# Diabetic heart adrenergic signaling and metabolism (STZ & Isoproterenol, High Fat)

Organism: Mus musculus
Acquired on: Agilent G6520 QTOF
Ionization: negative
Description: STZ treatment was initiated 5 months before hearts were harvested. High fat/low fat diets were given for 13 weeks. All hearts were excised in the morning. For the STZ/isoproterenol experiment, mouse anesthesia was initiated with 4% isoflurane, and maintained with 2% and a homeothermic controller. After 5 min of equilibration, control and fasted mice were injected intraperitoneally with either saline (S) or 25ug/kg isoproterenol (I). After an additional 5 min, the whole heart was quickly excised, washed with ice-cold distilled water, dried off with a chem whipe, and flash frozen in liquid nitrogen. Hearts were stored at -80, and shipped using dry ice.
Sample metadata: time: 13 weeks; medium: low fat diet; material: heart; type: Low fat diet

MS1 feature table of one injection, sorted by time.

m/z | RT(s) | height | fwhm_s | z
208.978 | 707 | 1.4e3 | 14 | -
248.966 | 708 | 1.1e3 | 65 | -
282.246 | 709 | 1.3e3 | 152 | -
325.028 | 709 | 1.2e3 | 11 | -
285.047 | 709 | 1.2e3 | 15 | -
80.024 | 709 | 7.9e2 | 14 | -
110.070 | 710 | 1.7e3 | 16 | -
208.980 | 710 | 1.4e3 | 11 | -
188.976 | 712 | 1.3e3 | 13 | -
197.801 | 713 | 1.2e3 | 12 | -
181.105 | 713 | 1.2e3 | 12 | -
256.230 | 714 | 1.4e3 | 135 | -
176.980 | 714 | 1.0e3 | 36 | -
176.978 | 715 | 9.7e2 | 10 | -
262.866 | 716 | 8.3e2 | 21 | -
197.803 | 719 | 1.3e3 | 87 | -
863.529 | 719 | 9.0e2 | 9 | -
325.018 | 722 | 1.0e3 | 5 | -
214.864 | 722 | 9.6e2 | 29 | -
274.046 | 723 | 8.7e2 | 18 | -
262.866 | 726 | 8.1e2 | 18 | -
792.544 | 727 | 1.1e3 | 93 | 1
345.084 | 728 | 9.0e2 | 11 | -
208.066 | 729 | 8.6e2 | 12 | -
136.888 | 730 | 8.0e2 | 5 | -
239.000 | 732 | 1.1e3 | 6 | -
233.044 | 732 | 1.0e3 | 11 | -
278.050 | 733 | 2.7e3 | 7 | -
192.982 | 733 | 1.9e3 | 9 | -
208.956 | 733 | 8.4e2 | 11 | -
381.077 | 734 | 2.6e3 | 9 | 1
117.014 | 734 | 8.5e2 | 8 | -
194.974 | 734 | 8.3e2 | 6 | -
1159.967 | 734 | 8.1e2 | 37 | -
89.022 | 734 | 8.1e2 | 10 | -
280.838 | 734 | 8.0e2 | 18 | -
203.099 | 735 | 1.9e3 | 8 | -
204.908 | 736 | 3.1e3 | 130 | -
203.097 | 738 | 1.7e3 | 10 | -
260.873 | 738 | 1.0e3 | 23 | -
216.095 | 739 | 9.3e2 | 21 | -
352.772 | 739 | 8.9e2 | 23 | -
326.845 | 740 | 8.0e2 | 13 | -
156.989 | 741 | 1.8e3 | 6 | -
155.042 | 741 | 9.4e2 | 11 | -
176.977 | 741 | 8.8e2 | 19 | -
421.221 | 741 | 8.1e2 | 5 | -
180.948 | 742 | 1.1e3 | 25 | -
252.060 | 743 | 1.3e3 | 46 | -
165.038 | 743 | 8.7e2 | 8 | -
214.866 | 744 | 1.1e3 | 64 | -
378.096 | 744 | 1.0e3 | 10 | -
171.003 | 744 | 8.7e2 | 9 | -
636.198 | 744 | 8.1e2 | 48 | -
196.912 | 744 | 7.8e2 | 8 | -
405.147 | 745 | 9.9e2 | 7 | -
325.020 | 745 | 9.5e2 | 20 | -
270.834 | 745 | 8.7e2 | 20 | -
230.904 | 745 | 7.8e2 | 11 | -
345.084 | 746 | 8.3e2 | 12 | -
352.775 | 747 | 1.3e3 | 26 | -
282.995 | 747 | 1.2e3 | 8 | -
312.788 | 747 | 8.0e2 | 15 | -
230.837 | 748 | 9.2e2 | 15 | -
243.070 | 749 | 1.2e3 | 14 | -
167.075 | 749 | 8.6e2 | 25 | -
203.053 | 751 | 2.0e3 | 29 | -
247.037 | 751 | 1.7e3 | 64 | -
354.772 | 751 | 7.8e2 | 18 | -
219.026 | 752 | 2.0e3 | 34 | -
388.126 | 752 | 8.1e2 | 14 | -
991.933 | 752 | 7.9e2 | 106 | -
181.024 | 753 | 3.0e3 | 36 | -
134.930 | 753 | 8.9e2 | 30 | -
253.210 | 753 | 8.6e2 | 34 | -
958.222 | 753 | 8.5e2 | 7 | -
324.009 | 753 | 8.3e2 | 7 | -
176.042 | 753 | 8.1e2 | 45 | -
274.047 | 753 | 7.9e2 | 45 | -
166.014 | 754 | 3.4e3 | 10 | -
154.938 | 754 | 2.2e3 | 22 | -
179.052 | 754 | 1.4e3 | 9 | -
221.021 | 754 | 9.4e2 | 17 | -
359.985 | 754 | 8.7e2 | 7 | -
227.096 | 754 | 7.7e2 | 23 | -
195.046 | 756 | 2.1e3 | 11 | -
307.061 | 757 | 1.4e3 | 11 | -
310.786 | 758 | 1.7e3 | 14 | -
221.023 | 758 | 1.0e3 | 30 | -
260.875 | 758 | 9.9e2 | 11 | -
470.247 | 758 | 9.2e2 | 38 | -
270.839 | 758 | 8.1e2 | 5 | -
872.471 | 759 | 2.0e3 | 107 | -
276.846 | 759 | 1.9e3 | 18 | -
201.060 | 760 | 9.4e2 | 22 | -
249.025 | 760 | 9.1e2 | 14 | -
366.751 | 760 | 8.2e2 | 21 | -
156.987 | 761 | 2.8e3 | 86 | -
165.038 | 761 | 1.2e3 | 11 | -
792.535 | 761 | 9.8e2 | 10 | -
